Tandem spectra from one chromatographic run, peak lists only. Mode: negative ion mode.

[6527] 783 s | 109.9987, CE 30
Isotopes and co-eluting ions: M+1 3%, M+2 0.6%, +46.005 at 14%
109.9987,999|99.9247,39|71.9394,21|81.1091,19

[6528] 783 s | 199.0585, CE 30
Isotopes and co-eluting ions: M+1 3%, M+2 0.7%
61.9872,999|118.0039,43

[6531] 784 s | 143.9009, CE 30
79.9563,999

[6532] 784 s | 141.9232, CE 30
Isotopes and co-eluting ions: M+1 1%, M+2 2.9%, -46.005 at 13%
99.9248,999|109.9330,104|141.9232,74|100.9249,62

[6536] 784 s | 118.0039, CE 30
66.0086,999|118.0041,148|100.9250,92

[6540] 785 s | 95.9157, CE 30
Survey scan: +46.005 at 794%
95.9158,999|79.9562,145|63.9613,12|69.9113,11

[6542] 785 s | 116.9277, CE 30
116.9277,999|99.9249,279|66.0086,128|90.0088,34|100.9247,30

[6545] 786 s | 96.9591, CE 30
96.9592,999|79.9563,41|70.0513,9

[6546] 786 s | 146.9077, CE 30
61.9872,999

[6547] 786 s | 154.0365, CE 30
87.9993,999|127.0254,756|85.0033,704|154.0371,98|96.9588,57|66.0084,54

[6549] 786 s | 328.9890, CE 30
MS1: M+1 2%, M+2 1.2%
144.9910,999|164.8905,203|164.8349,163|326.0205,155|164.9109,136|315.3864,126|95.1003,107|62.8946,97

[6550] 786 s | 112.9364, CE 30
68.9946,999|95.9513,103|112.9365,43

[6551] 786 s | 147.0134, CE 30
61.9872,999

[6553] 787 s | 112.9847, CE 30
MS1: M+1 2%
68.9946,999|95.9514,107

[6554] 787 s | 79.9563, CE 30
79.9562,999

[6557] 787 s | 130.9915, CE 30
61.9872,999

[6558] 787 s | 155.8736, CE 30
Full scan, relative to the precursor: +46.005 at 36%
57.9745,999|155.8738,841|85.0031,332|80.9640,297|77.0056,233|93.0007,53|113.9257,51|79.9563,47|66.0086,45|108.9902,44|96.9593,42

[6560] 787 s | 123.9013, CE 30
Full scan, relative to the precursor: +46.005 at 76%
123.9013,999|96.0195,234|79.9561,135|94.9798,125|96.9592,70|65.9972,58|66.9599,28

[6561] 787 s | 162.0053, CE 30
115.9199,999|118.0151,621|66.0086,370|61.9872,146|116.9200,68|118.9917,53|125.8993,48

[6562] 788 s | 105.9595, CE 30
105.9596,999|65.0132,60|70.0228,28|75.8934,26|50.0103,24

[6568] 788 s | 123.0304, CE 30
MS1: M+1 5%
96.0193,999|79.9561,134|94.9798,100|65.9974,57

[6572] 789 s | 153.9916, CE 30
127.0254,999|87.9993,759|153.9917,749|85.0033,608|96.9589,89|66.0086,64|103.9943,43

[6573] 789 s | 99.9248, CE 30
99.9248,999|93.4258,19|76.7768,17|61.7091,16|61.2669,16|86.1846,14|68.8170,14

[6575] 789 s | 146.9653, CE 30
61.9872,999

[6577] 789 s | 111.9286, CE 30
68.9946,999|79.9563,276|111.9286,272|63.9613,271|95.9513,119

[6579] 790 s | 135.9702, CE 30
109.9411,999|135.9703,230|93.0197,59|65.0133,53|66.0085,50

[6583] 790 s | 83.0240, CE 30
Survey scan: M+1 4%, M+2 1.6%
83.0241,999|66.9579,72

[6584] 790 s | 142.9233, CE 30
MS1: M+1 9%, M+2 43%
79.9562,999|99.9248,110|100.9249,107

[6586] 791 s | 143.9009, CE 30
79.9563,999|80.9947,54

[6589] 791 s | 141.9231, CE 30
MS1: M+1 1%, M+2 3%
99.9249,999|109.9331,113|141.9233,66|100.9250,65

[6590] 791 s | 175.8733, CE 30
95.9158,999|79.9563,40

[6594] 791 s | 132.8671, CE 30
132.8672,999|68.9946,436|115.9199,285|112.9846,124|106.0042,33|115.0028,32|71.0124,24|105.9296,21|65.9632,20

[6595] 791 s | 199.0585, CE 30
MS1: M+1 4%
61.9872,999

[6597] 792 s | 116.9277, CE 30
116.9277,999|99.9249,260|66.0086,187|100.9249,35|90.0088,25

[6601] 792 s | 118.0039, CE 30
66.0086,999|118.0041,167|100.9249,91

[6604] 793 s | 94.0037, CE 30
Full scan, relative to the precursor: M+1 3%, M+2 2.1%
94.0038,999|79.9562,427|66.0086,247|77.0648,150

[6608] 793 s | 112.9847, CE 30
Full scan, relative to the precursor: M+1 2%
68.9946,999|95.9512,90

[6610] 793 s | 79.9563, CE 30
79.9563,999

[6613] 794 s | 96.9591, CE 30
96.9591,999|79.9562,67|92.6253,26|92.6308,23|82.3187,11

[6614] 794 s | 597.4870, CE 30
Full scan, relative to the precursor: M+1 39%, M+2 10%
61.9872,999

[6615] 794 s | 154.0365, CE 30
127.0255,999|87.9993,862|85.0033,823|96.9593,76|103.9941,48|154.0374,48

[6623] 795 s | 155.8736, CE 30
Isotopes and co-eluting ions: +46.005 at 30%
57.9745,999|155.8740,709|85.0034,353|80.9641,346|77.0056,231|113.9255,124|108.9898,71|93.0006,66|96.9589,62|89.0236,52|66.0085,44

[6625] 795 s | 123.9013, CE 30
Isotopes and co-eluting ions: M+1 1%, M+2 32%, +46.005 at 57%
123.9014,999|96.0194,201|96.9589,123|79.9563,119|94.9798,60|65.9973,36|121.1385,31|58.0092,24

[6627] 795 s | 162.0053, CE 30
115.9199,999|118.0152,568|66.0086,339|61.9872,203|116.9203,56|125.8986,48|118.9921,42

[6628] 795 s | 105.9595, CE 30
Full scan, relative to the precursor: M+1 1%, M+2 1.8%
105.9595,999|65.0131,159|83.0136,28|80.0667,27

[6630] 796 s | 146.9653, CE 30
61.9872,999

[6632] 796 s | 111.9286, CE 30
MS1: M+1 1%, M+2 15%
68.9946,999|79.9562,164|63.9613,142|111.9287,142|95.9514,129

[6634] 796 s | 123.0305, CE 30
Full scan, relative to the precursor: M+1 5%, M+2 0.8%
96.0194,999|79.9561,112|65.9971,75|94.9798,48

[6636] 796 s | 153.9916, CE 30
127.0256,999|87.9995,800|153.9916,722|85.0033,674|66.0085,79|96.9591,56|113.9494,42

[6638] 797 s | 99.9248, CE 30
99.9249,999|75.7916,16|71.3797,14|63.5236,13|52.0692,12|57.2369,11

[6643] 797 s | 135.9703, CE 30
109.9412,999|135.9702,200|93.0197,77|65.0133,48|66.0086,48

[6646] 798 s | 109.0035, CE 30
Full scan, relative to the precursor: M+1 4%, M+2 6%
65.0133,999|81.9925,756

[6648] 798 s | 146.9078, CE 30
61.9872,999

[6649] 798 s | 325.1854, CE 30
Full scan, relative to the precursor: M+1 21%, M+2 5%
325.1854,999|183.0124,254|102.0346,68|164.8857,61

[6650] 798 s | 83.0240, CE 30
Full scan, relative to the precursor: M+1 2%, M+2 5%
83.0240,999|66.9578,56|53.0383,20|50.9335,18

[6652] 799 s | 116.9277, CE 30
116.9277,999|99.9248,262|66.0086,140|100.9250,37|90.0086,23

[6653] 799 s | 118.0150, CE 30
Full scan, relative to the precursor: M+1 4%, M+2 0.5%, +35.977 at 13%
66.0086,999|118.0152,656|100.9251,86

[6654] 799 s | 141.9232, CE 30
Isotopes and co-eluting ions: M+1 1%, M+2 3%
99.9249,999|109.9333,108|141.9237,73|100.9250,63

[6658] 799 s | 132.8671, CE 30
132.8672,999|68.9945,418|115.9197,326|112.9850,141|106.0037,44|115.0027,42|90.0085,30|111.9120,19

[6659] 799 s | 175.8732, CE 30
95.9158,999

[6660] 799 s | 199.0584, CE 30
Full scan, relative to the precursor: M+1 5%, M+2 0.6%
61.9872,999

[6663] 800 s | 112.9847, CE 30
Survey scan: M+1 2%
68.9946,999|95.9512,61

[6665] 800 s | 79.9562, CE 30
79.9563,999

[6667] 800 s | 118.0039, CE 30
66.0086,999|118.0040,129|100.9249,90

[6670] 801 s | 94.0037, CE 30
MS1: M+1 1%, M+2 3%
94.0036,999|79.9563,295|66.0087,191|65.9975,147|67.0010,111|61.0763,103|59.9357,102

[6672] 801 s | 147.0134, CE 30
61.9872,999

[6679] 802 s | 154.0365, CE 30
127.0254,999|87.9994,878|85.0033,751|154.0378,61|96.9593,51|103.9952,49|66.0085,49|119.8903,49|112.9356,46

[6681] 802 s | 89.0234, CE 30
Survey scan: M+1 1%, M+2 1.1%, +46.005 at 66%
89.0233,999|75.7560,89|65.0511,85|70.9226,68|74.3999,68|59.7051,66

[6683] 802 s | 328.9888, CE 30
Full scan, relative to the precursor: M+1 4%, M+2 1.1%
144.9912,999|164.8961,190|277.3741,139|294.2784,139|119.6593,131|51.2129,101|61.8143,92|53.8733,89

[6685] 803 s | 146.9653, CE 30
61.9872,999

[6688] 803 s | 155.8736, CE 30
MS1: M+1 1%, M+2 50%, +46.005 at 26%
57.9745,999|155.8738,812|85.0033,327|80.9641,246|77.0055,220|108.9901,52|79.9560,43|113.9253,42|93.0008,41

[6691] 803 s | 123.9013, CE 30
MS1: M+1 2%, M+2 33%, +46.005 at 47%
123.9014,999|96.0192,160|94.9799,143|96.9593,102|79.9562,72|65.9975,50|106.9797,39

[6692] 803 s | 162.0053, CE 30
115.9199,999|118.0152,475|66.0086,340|61.9872,164|116.9201,55|118.9919,55|125.8991,44

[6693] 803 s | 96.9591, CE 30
96.9592,999|79.9563,70|90.3990,13|77.9203,10

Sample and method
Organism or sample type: Homo sapiens
Acquired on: Thermo Q Exactive Orbitrap
Strain: T24 bladder cancer cell line
Treatment: normoxia (control)
Material: cultured cells
Time: 24 h
Method: negative mode, reversed phase
Run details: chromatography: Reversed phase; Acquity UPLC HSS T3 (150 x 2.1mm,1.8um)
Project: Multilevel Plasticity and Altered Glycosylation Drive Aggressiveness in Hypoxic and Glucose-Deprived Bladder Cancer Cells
